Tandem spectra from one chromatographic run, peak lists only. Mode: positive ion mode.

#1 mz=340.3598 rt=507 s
80.9496 [7]
85.0998 [6]
88.0738 [10]
95.0847 [3]
111.1184 [3]
123.0493 [4]
128.0985 [2]
146.1033 [3]
184.8864 [3]
241.2377 [2]
283.8271 [2]
287.2921 [4]
303.3196 [3]
338.3408 [7]
340.3586 [100]

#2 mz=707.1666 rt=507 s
80.9495 [8]
83.0865 [8]
107.0854 [6]
137.1034 [9]
168.0638 [7]
169.0641 [8]
176.7930 [9]
223.0614 [7]
271.1096 [7]
322.9062 [6]
369.7875 [8]
372.1135 [13]
381.1577 [9]
429.0844 [8]
447.0706 [6]
481.7658 [7]
592.8503 [7]
707.1664 [100]

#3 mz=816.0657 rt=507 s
108.0869 [8]
115.0753 [12]
117.0907 [10]
175.1362 [6]
197.1490 [5]
211.1531 [6]
215.1456 [6]
224.1711 [7]
233.1776 [11]
253.1909 [10]
331.2584 [6]
360.7462 [7]
624.3229 [6]
737.5176 [5]
748.2354 [6]
813.5752 [7]
814.5601 [7]
816.0610 [100]

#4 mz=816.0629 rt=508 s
117.0922 [4]
157.1033 [4]
167.0906 [4]
176.7877 [5]
204.1491 [4]
215.1273 [4]
233.1737 [10]
246.1916 [4]
248.0846 [4]
292.1771 [5]
447.2922 [4]
527.0414 [4]
612.0846 [4]
646.6519 [4]
679.4614 [3]
813.0839 [6]
814.3052 [4]
816.0620 [100]

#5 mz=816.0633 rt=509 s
97.0657 [3]
102.0916 [3]
117.0935 [7]
157.1019 [3]
159.1442 [3]
197.1436 [4]
215.1387 [6]
284.8125 [7]
447.3191 [4]
458.0340 [3]
562.4174 [3]
563.8981 [3]
623.4191 [4]
719.4819 [3]
812.5638 [4]
813.1280 [3]
813.5358 [4]
816.0629 [100]

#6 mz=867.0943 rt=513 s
89.0892 [9]
101.0974 [7]
115.0778 [8]
190.0457 [9]
195.1567 [12]
300.7205 [9]
328.0945 [6]
349.2789 [7]
359.8099 [9]
363.2886 [8]
368.9892 [6]
381.7839 [10]
404.1615 [10]
491.3362 [7]
511.3459 [6]
581.3773 [7]
669.5788 [7]
867.0895 [100]

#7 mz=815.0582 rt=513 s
87.0457 [9]
226.1659 [9]
295.2198 [12]
323.1707 [12]
417.2848 [10]
427.1915 [9]
429.1945 [9]
482.9733 [8]
501.2954 [8]
630.0659 [11]
649.0359 [9]
739.4225 [10]
774.8756 [9]
804.6206 [10]
812.5801 [12]
813.1740 [8]
813.5355 [11]
815.0543 [100]

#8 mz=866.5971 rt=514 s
115.0754 [4]
117.0895 [18]
157.1213 [8]
163.1108 [6]
166.1288 [4]
175.1382 [9]
184.8872 [5]
387.2727 [6]
401.3152 [5]
411.3042 [7]
472.4160 [5]
649.7657 [5]
662.8015 [5]
786.0562 [5]
821.4342 [5]
863.9193 [5]
864.6264 [8]
866.5895 [100]

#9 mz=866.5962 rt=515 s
108.0835 [4]
173.0842 [5]
175.1282 [5]
192.0727 [4]
233.1749 [6]
262.1955 [7]
346.7831 [6]
389.2741 [5]
445.2704 [4]
474.2845 [4]
509.3833 [5]
511.2100 [5]
573.0100 [4]
737.4503 [5]
863.6205 [6]
863.6863 [4]
865.0640 [4]
866.5958 [100]

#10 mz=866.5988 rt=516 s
108.0858 [8]
197.1434 [6]
211.0368 [6]
234.1856 [5]
322.2205 [6]
323.1474 [6]
360.2552 [6]
532.8987 [7]
586.7950 [6]
630.3002 [7]
801.5239 [7]
815.0381 [6]
838.4421 [5]
855.0267 [6]
864.1026 [6]
864.6127 [7]
864.6624 [8]
866.5983 [100]

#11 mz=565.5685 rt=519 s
228.8098 [10]
233.1763 [14]
243.1609 [10]
248.1662 [11]
261.1548 [9]
267.1771 [17]
282.2819 [48]
283.1597 [9]
299.3109 [15]
302.7086 [9]
309.3277 [10]
310.3078 [52]
311.3092 [12]
327.3336 [15]
389.2483 [12]
400.2635 [8]
562.8730 [11]
565.5694 [100]

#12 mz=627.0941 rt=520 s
118.9705 [7]
188.9052 [11]
210.0941 [7]
214.1320 [7]
244.9408 [7]
248.9225 [9]
267.1732 [8]
285.9480 [7]
286.9286 [7]
373.2456 [8]
401.2493 [7]
457.9032 [7]
542.0027 [7]
622.7479 [9]
623.0455 [9]
624.0324 [100]
624.4049 [8]
625.0459 [16]

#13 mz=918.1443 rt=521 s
208.0883 [18]
242.0483 [37]
263.0831 [20]
332.2230 [23]
344.7723 [18]
456.0940 [18]
457.1515 [26]
463.6739 [22]
515.2376 [18]
543.3760 [26]
569.0088 [26]
657.9719 [27]
748.9813 [20]
879.3504 [26]
915.1328 [29]
915.5620 [18]
916.5485 [18]
918.1381 [100]

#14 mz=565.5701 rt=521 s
175.1362 [7]
186.1199 [7]
257.0492 [5]
281.2964 [19]
282.2798 [52]
283.2854 [17]
299.3106 [8]
309.3216 [8]
309.3779 [7]
310.3118 [68]
311.3160 [18]
327.3320 [11]
380.2421 [5]
409.2603 [8]
437.2769 [6]
495.3194 [11]
563.3952 [6]
565.5665 [100]

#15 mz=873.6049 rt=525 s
146.1125 [22]
175.1336 [16]
195.1495 [15]
204.1570 [37]
233.1733 [17]
284.2074 [18]
315.7185 [16]
353.0316 [16]
366.1634 [15]
381.1500 [16]
429.0992 [17]
441.1738 [17]
537.7889 [17]
541.3988 [18]
855.6036 [16]
870.1158 [27]
871.6465 [28]
873.6042 [100]

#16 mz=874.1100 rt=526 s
108.0854 [10]
115.0748 [9]
117.0891 [18]
144.1184 [8]
204.1551 [9]
233.1782 [16]
284.7240 [10]
311.8084 [9]
358.8313 [10]
384.7527 [9]
402.7800 [8]
438.7636 [10]
467.2241 [10]
686.9882 [9]
692.6745 [9]
750.5460 [11]
872.5922 [9]
874.1022 [100]

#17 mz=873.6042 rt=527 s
101.0967 [13]
165.0447 [9]
173.0823 [11]
176.1277 [9]
193.0052 [12]
233.1753 [9]
262.1970 [9]
262.7097 [9]
270.0977 [10]
333.1696 [10]
342.2524 [17]
367.2795 [17]
381.2321 [12]
389.2714 [17]
489.0416 [9]
767.1815 [9]
871.5919 [13]
873.5972 [100]

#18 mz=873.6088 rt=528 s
167.0897 [6]
197.1494 [9]
245.1577 [6]
264.1815 [6]
293.2157 [6]
300.8367 [11]
358.8216 [6]
364.2172 [6]
425.3138 [8]
523.5376 [10]
535.2173 [6]
600.9697 [6]
680.4614 [6]
705.9994 [6]
871.1245 [9]
871.4279 [7]
871.5529 [7]
873.6011 [100]

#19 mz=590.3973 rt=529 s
101.0933 [7]
117.0925 [12]
123.0783 [5]
251.0873 [6]
255.1624 [5]
310.3128 [6]
371.2452 [6]
382.7471 [5]
431.3525 [5]
438.7995 [6]
487.4862 [5]
538.5571 [5]
581.7039 [6]
582.7410 [5]
587.4367 [6]
587.5482 [100]
588.5491 [45]
590.3989 [64]

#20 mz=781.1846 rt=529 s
82.9444 [8]
115.0745 [7]
203.0533 [7]
223.0678 [6]
234.1541 [7]
300.0592 [16]
343.2657 [7]
371.2588 [8]
375.0892 [7]
385.0502 [6]
429.0868 [13]
432.1050 [8]
445.1211 [11]
505.1053 [6]
529.1509 [6]
597.3607 [6]
765.1039 [7]
781.1873 [100]

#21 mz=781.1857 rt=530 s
150.0461 [5]
223.0695 [4]
279.1601 [5]
299.0787 [4]
300.0645 [4]
304.0200 [4]
321.1346 [4]
327.1233 [4]
339.1975 [4]
343.2312 [5]
360.0294 [4]
372.1003 [7]
445.1092 [5]
452.9798 [4]
507.1002 [4]
767.1793 [4]
777.5607 [6]
781.1900 [100]

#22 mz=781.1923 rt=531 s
157.1075 [53]
182.8937 [45]
219.1557 [47]
239.0950 [44]
277.0383 [47]
284.8010 [42]
285.0089 [64]
297.0857 [45]
355.0745 [58]
360.0321 [47]
371.0999 [52]
372.1031 [67]
373.0882 [48]
430.1175 [42]
443.7982 [44]
446.1307 [100]
506.0659 [52]
778.2287 [97]

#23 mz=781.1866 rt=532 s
147.9208 [5]
163.0457 [5]
177.1236 [9]
208.0779 [5]
255.1211 [5]
285.8116 [5]
297.0770 [6]
301.0711 [5]
355.0709 [10]
358.0991 [5]
373.1004 [12]
432.0516 [5]
476.3448 [5]
510.4392 [5]
639.8052 [5]
644.9944 [5]
779.5219 [6]
781.1889 [100]

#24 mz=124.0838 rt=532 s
83.0592 [5]
108.0652 [2]
124.0872 [100]

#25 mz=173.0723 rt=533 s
115.0706 [100]
136.9652 [65]

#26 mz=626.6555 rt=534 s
117.0831 [6]
190.9069 [9]
208.9240 [6]
245.9399 [6]
248.9170 [6]
274.9314 [5]
287.9469 [6]
414.9753 [7]
477.9941 [9]
478.9924 [9]
479.9966 [6]
541.0213 [7]
560.0253 [7]
623.0345 [100]
624.0309 [44]
624.0879 [26]
624.4199 [11]
624.7573 [12]

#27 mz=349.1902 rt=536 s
85.0982 [100]
127.1448 [85]
347.1813 [64]

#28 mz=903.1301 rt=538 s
175.1301 [10]
224.1724 [12]
239.0305 [10]
244.0648 [11]
342.7774 [13]
399.2469 [18]
427.3045 [12]
480.8929 [10]
520.1992 [14]
588.4106 [16]
600.1060 [10]
625.0908 [14]
660.7566 [10]
680.4460 [11]
722.8807 [10]
740.8425 [15]
901.6194 [36]
903.1266 [100]

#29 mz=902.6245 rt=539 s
101.0783 [7]
117.0910 [10]
177.1219 [8]
217.1120 [8]
282.1833 [7]
302.7838 [6]
309.2197 [8]
369.1968 [6]
395.2106 [8]
517.2905 [13]
526.6870 [6]
569.8779 [7]
582.4195 [7]
731.5435 [7]
899.1150 [8]
899.4464 [6]
900.6599 [7]
902.6239 [100]

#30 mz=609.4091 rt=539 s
82.0346 [7]
117.0941 [7]
137.1088 [12]
177.0917 [12]
178.9450 [10]
190.8937 [7]
262.1985 [10]
300.7827 [9]
313.2137 [10]
325.0983 [7]
353.1614 [8]
389.2512 [7]
403.7647 [11]
444.7808 [8]
466.3083 [8]
503.3037 [6]
548.9619 [12]
609.4102 [100]
